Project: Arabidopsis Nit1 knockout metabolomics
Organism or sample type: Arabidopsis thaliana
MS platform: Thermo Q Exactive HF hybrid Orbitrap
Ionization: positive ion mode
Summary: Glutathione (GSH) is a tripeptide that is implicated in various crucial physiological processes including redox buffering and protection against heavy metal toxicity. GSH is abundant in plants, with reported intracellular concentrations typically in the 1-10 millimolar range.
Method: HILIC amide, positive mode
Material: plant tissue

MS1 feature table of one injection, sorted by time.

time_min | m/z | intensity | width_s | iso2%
3.49 | 249.171 | 2.0e6 | 2 | -
3.49 | 209.140 | 1.5e6 | 3 | -
3.49 | 406.208 | 6.1e6 | 11 | 3
3.50 | 151.076 | 6.2e6 | 5 | -
3.50 | 268.139 | 5.0e6 | 14 | -
3.50 | 156.113 | 4.4e6 | 7 | -
3.50 | 241.144 | 3.2e6 | 11 | -
3.50 | 167.071 | 1.3e6 | 12 | -
3.50 | 223.133 | 1.3e6 | 12 | -
3.54 | 151.076 | 8.7e6 | 5 | -
3.54 | 88.076 | 3.5e6 | 27 | -
3.54 | 220.082 | 5.1e6 | 9 | -
3.54 | 598.250 | 3.2e6 | 8 | -
3.56 | 282.061 | 2.1e6 | 5 | -
3.59 | 109.065 | 5.7e6 | 9 | -
3.59 | 240.087 | 3.7e6 | 6 | -
3.59 | 111.044 | 1.8e6 | 7 | -
3.59 | 302.124 | 1.3e6 | 13 | -
3.59 | 156.113 | 7.7e6 | 8 | -
3.59 | 333.119 | 4.3e6 | 10 | -
3.59 | 200.092 | 3.2e6 | 9 | -
3.59 | 111.055 | 3.2e6 | 12 | -
3.59 | 227.164 | 3.1e6 | 19 | -
3.59 | 420.223 | 2.8e6 | 8 | -
3.59 | 154.050 | 2.8e6 | 13 | -
3.59 | 139.039 | 2.4e6 | 3 | -
3.59 | 187.039 | 2.0e6 | 6 | -
3.59 | 223.060 | 1.9e6 | 6 | -
3.59 | 227.103 | 1.9e6 | 5 | -
3.59 | 193.086 | 1.4e6 | 6 | -
3.62 | 291.182 | 1.8e6 | 4 | -
3.62 | 232.028 | 2.6e6 | 6 | -
3.66 | 100.076 | 6.7e6 | 17 | -
3.67 | 134.081 | 1.5e6 | 5 | -
3.67 | 156.113 | 8.6e6 | 2 | -
3.67 | 369.191 | 2.8e6 | 9 | -
3.67 | 427.174 | 2.1e6 | 13 | -
3.67 | 139.039 | 1.8e6 | 17 | -
3.68 | 104.107 | 4.2e6 | 9 | -
3.68 | 318.301 | 1.9e6 | 4 | -
3.70 | 156.113 | 1.1e7 | 3 | -
3.70 | 356.106 | 4.7e6 | 9 | -
3.70 | 160.061 | 4.0e6 | 11 | -
3.70 | 176.092 | 3.4e6 | 8 | -
3.70 | 133.065 | 2.8e6 | 9 | -
3.70 | 111.055 | 2.7e6 | 11 | -
3.70 | 84.045 | 2.2e6 | 37 | -
3.70 | 228.087 | 1.5e6 | 13 | -
3.70 | 316.285 | 1.2e6 | 3 | -
3.71 | 158.081 | 1.6e6 | 9 | -
3.75 | 156.113 | 8.8e6 | 4 | -
3.77 | 320.134 | 4.2e6 | 9 | -
3.77 | 147.065 | 2.8e6 | 23 | -
3.77 | 140.047 | 1.9e6 | 12 | -
3.78 | 141.055 | 2.4e6 | 9 | -
3.78 | 85.065 | 2.8e6 | 6 | -
3.79 | 378.176 | 1.1e7 | 10 | 3
3.79 | 139.915 | 6.3e6 | 20 | -
3.79 | 131.049 | 4.7e6 | 2 | -
3.79 | 120.045 | 2.9e6 | 3 | -
3.79 | 233.059 | 2.4e6 | 6 | -
3.79 | 114.055 | 2.4e6 | 12 | -
3.79 | 369.119 | 2.2e6 | 22 | -
3.80 | 280.046 | 4.8e6 | 4 | -
3.80 | 282.098 | 4.5e6 | 7 | -
3.80 | 298.056 | 4.2e6 | 4 | -
3.80 | 240.867 | 3.2e6 | 19 | -
3.80 | 123.117 | 2.0e6 | 9 | -
3.80 | 341.818 | 1.7e6 | 12 | -
3.80 | 358.150 | 1.7e6 | 5 | -
3.81 | 181.086 | 1.5e6 | 12 | -
3.81 | 558.282 | 4.9e6 | 3 | 8
3.81 | 84.045 | 2.6e6 | 10 | -
3.81 | 129.055 | 1.4e6 | 30 | -
3.82 | 103.054 | 7.3e6 | 3 | -
3.82 | 118.065 | 2.9e6 | 6 | -
3.82 | 199.097 | 2.9e6 | 8 | -
3.82 | 120.045 | 2.8e6 | 3 | -
3.82 | 184.061 | 2.3e6 | 11 | -
3.82 | 230.103 | 2.1e6 | 6 | -
3.82 | 115.076 | 1.9e6 | 6 | -
3.82 | 236.113 | 1.8e6 | 6 | -
3.82 | 310.150 | 1.7e6 | 22 | -
3.82 | 431.239 | 1.4e6 | 9 | -
3.82 | 223.060 | 1.3e6 | 9 | -
3.84 | 210.061 | 1.8e6 | 16 | -
3.84 | 112.039 | 1.6e6 | 7 | -
3.87 | 411.106 | 1.9e6 | 4 | -
3.88 | 100.076 | 6.6e6 | 2 | -
3.90 | 85.029 | 3.3e6 | 5 | -
3.90 | 226.129 | 9.9e6 | 3 | -
3.90 | 558.282 | 6.1e6 | 2 | -
3.90 | 365.121 | 4.6e6 | 3 | -
3.90 | 84.045 | 2.6e6 | 5 | -
3.90 | 170.058 | 2.2e6 | 22 | -
3.90 | 97.029 | 2.0e6 | 16 | -
3.90 | 395.132 | 1.7e6 | 2 | -
3.91 | 145.050 | 2.9e6 | 4 | -
3.91 | 209.102 | 2.2e6 | 3 | -
3.91 | 228.123 | 2.0e6 | 4 | -
